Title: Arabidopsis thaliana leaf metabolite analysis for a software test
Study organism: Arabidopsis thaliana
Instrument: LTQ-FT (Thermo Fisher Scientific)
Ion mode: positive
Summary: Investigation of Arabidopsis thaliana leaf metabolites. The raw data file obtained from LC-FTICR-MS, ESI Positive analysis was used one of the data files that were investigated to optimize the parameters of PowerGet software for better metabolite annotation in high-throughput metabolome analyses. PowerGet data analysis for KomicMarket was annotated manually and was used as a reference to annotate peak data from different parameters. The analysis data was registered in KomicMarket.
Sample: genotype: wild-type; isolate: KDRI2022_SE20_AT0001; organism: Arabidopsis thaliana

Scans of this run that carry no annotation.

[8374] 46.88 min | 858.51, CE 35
x=533.24 | height=100 / x=565.27 | height=72 / x=534.22 | height=35 / x=566.23 | height=29 / x=773.35 | height=4 / x=774.40 | height=3 / x=481.13 | height=3 / x=347.25 | height=3

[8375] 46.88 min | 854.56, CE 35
x=437.36 | height=100 / x=363.21 | height=36 / x=319.17 | height=12 / x=628.45 | height=9 / x=499.27 | height=7 / x=808.43 | height=7 / x=291.19 | height=7 / x=383.30 | height=6 / x=657.48 | height=6 / x=794.21 | height=6

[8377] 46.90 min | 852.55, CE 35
x=732.61 | height=100 / x=733.37 | height=36 / x=672.72 | height=17 / x=802.18 | height=16 / x=425.30 | height=16 / x=834.39 | height=15 / x=437.59 | height=15 / x=794.85 | height=13 / x=626.95 | height=12 / x=731.44 | height=12

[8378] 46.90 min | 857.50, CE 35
x=533.26 | height=100 / x=565.30 | height=83 / x=773.34 | height=5 / x=481.14 | height=5 / x=347.22 | height=3

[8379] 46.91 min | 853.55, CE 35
x=657.53 | height=100 / x=572.44 | height=83 / x=731.66 | height=45 / x=817.36 | height=38 / x=835.44 | height=35 / x=561.82 | height=32 / x=571.47 | height=30 / x=734.53 | height=27 / x=739.25 | height=26 / x=733.61 | height=16

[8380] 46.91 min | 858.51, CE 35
x=533.23 | height=100 / x=565.28 | height=85 / x=566.29 | height=38 / x=534.22 | height=37 / x=773.29 | height=4 / x=481.22 | height=4 / x=347.34 | height=3

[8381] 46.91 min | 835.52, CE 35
x=794.92 | height=100 / x=495.36 | height=42 / x=493.26 | height=41 / x=803.64 | height=40 / x=634.32 | height=37 / x=363.19 | height=35 / x=437.27 | height=33 / x=275.39 | height=32 / x=817.59 | height=25 / x=696.34 | height=25

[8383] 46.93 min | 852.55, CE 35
x=732.49 | height=100 / x=541.48 | height=25 / x=626.33 | height=25 / x=560.12 | height=22 / x=731.56 | height=21 / x=803.48 | height=20 / x=777.63 | height=17 / x=733.62 | height=16 / x=508.95 | height=16 / x=644.22 | height=15

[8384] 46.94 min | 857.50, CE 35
x=565.25 | height=100 / x=533.20 | height=99 / x=773.35 | height=7 / x=695.50 | height=4 / x=566.35 | height=4 / x=481.16 | height=4 / x=534.15 | height=4 / x=347.22 | height=3

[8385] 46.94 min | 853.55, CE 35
x=589.10 | height=100 / x=731.59 | height=97 / x=794.90 | height=82 / x=509.44 | height=60 / x=437.45 | height=55 / x=523.54 | height=45 / x=734.30 | height=41 / x=502.12 | height=32 / x=733.60 | height=30 / x=631.54 | height=28

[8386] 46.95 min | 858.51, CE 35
x=533.24 | height=100 / x=565.24 | height=99 / x=566.26 | height=51 / x=534.27 | height=42 / x=481.13 | height=8 / x=695.41 | height=4 / x=774.40 | height=4 / x=773.40 | height=4

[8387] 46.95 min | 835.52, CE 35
x=437.21 | height=100 / x=752.78 | height=98 / x=794.75 | height=88 / x=802.88 | height=80 / x=803.54 | height=69 / x=583.27 | height=69 / x=493.30 | height=62 / x=753.82 | height=57 / x=681.88 | height=53 / x=738.77 | height=48

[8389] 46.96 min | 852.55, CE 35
x=732.55 | height=100 / x=626.12 | height=27 / x=531.56 | height=23 / x=778.89 | height=23 / x=570.33 | height=22 / x=739.44 | height=16 / x=486.47 | height=15 / x=733.58 | height=15 / x=690.43 | height=11 / x=651.61 | height=10

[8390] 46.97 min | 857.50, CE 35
x=565.23 | height=100 / x=533.25 | height=85 / x=481.21 | height=5 / x=566.27 | height=5 / x=773.27 | height=5 / x=695.26 | height=3

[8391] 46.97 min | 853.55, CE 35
x=561.13 | height=100 / x=733.72 | height=44 / x=347.29 | height=42 / x=589.19 | height=36 / x=349.43 | height=24 / x=721.60 | height=20 / x=569.24 | height=20 / x=523.37 | height=19 / x=609.22 | height=14 / x=627.30 | height=14

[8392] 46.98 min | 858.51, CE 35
x=565.25 | height=100 / x=533.26 | height=89 / x=566.26 | height=63 / x=534.24 | height=56 / x=774.41 | height=6 / x=481.26 | height=5 / x=695.40 | height=4 / x=773.56 | height=4 / x=696.46 | height=4 / x=347.21 | height=3

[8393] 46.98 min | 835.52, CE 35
x=803.07 | height=100 / x=817.37 | height=68 / x=794.38 | height=59 / x=753.55 | height=46 / x=696.34 | height=45 / x=583.22 | height=40 / x=673.21 | height=30 / x=722.27 | height=29 / x=537.10 | height=26 / x=623.24 | height=25

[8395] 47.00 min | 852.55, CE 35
x=623.39 | height=100 / x=641.04 | height=90 / x=833.29 | height=67 / x=785.76 | height=60 / x=764.47 | height=52 / x=571.46 | height=47 / x=437.90 | height=41 / x=732.62 | height=40 / x=626.22 | height=40 / x=462.80 | height=39

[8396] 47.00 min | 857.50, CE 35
x=565.22 | height=100 / x=533.26 | height=84 / x=773.38 | height=6 / x=481.18 | height=6 / x=566.20 | height=4 / x=695.45 | height=4 / x=534.31 | height=3

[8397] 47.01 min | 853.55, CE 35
x=733.14 | height=100 / x=561.35 | height=78 / x=687.27 | height=75 / x=800.52 | height=65 / x=799.19 | height=60 / x=549.32 | height=58 / x=611.45 | height=43 / x=511.59 | height=43 / x=645.75 | height=41 / x=474.21 | height=33

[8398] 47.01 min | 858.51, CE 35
x=566.28 | height=100 / x=565.28 | height=92 / x=533.24 | height=87 / x=534.16 | height=68 / x=774.42 | height=7 / x=696.37 | height=5 / x=481.29 | height=5 / x=482.27 | height=4 / x=773.35 | height=4 / x=347.18 | height=4

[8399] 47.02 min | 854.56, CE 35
x=437.32 | height=100 / x=363.05 | height=46 / x=331.07 | height=23 / x=837.27 | height=20 / x=836.04 | height=19 / x=562.48 | height=15 / x=708.73 | height=15 / x=629.59 | height=14 / x=755.37 | height=13 / x=795.59 | height=12

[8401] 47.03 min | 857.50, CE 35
x=565.25 | height=100 / x=533.25 | height=82 / x=773.33 | height=7 / x=695.45 | height=4 / x=566.18 | height=4 / x=481.15 | height=4 / x=534.30 | height=4

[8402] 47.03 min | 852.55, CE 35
x=764.37 | height=100 / x=623.35 | height=97 / x=763.43 | height=91 / x=641.20 | height=68 / x=731.64 | height=57 / x=672.64 | height=46 / x=834.54 | height=37 / x=626.64 | height=37 / x=802.36 | height=34 / x=732.75 | height=32

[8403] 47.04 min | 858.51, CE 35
x=565.23 | height=100 / x=533.23 | height=84 / x=566.24 | height=43 / x=534.22 | height=38 / x=773.37 | height=4 / x=774.40 | height=4 / x=695.41 | height=4 / x=481.17 | height=3

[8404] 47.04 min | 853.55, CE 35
x=835.48 | height=100 / x=561.18 | height=92 / x=624.38 | height=59 / x=547.41 | height=45 / x=737.16 | height=38 / x=656.64 | height=38 / x=805.40 | height=37 / x=722.43 | height=37 / x=642.39 | height=35 / x=807.27 | height=35

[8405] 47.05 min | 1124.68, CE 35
x=1066.59 | height=100 / x=1065.59 | height=94 / x=1106.61 | height=26 / x=1105.60 | height=22 / x=995.57 | height=8 / x=994.54 | height=7 / x=1038.61 | height=5 / x=1096.61 | height=4 / x=1095.67 | height=3 / x=1037.58 | height=3

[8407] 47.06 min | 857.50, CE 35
x=565.26 | height=100 / x=533.24 | height=95 / x=773.38 | height=5 / x=695.49 | height=5 / x=481.29 | height=3 / x=347.23 | height=3

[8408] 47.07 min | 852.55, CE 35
x=763.42 | height=100 / x=623.42 | height=53 / x=833.49 | height=49 / x=731.49 | height=38 / x=732.64 | height=29 / x=525.41 | height=27 / x=764.53 | height=27 / x=641.05 | height=25 / x=733.46 | height=25 / x=655.42 | height=23

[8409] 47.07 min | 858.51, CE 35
x=533.26 | height=100 / x=565.30 | height=81 / x=534.34 | height=60 / x=566.28 | height=56 / x=696.48 | height=5 / x=774.38 | height=4 / x=481.30 | height=4 / x=695.49 | height=4 / x=773.50 | height=3
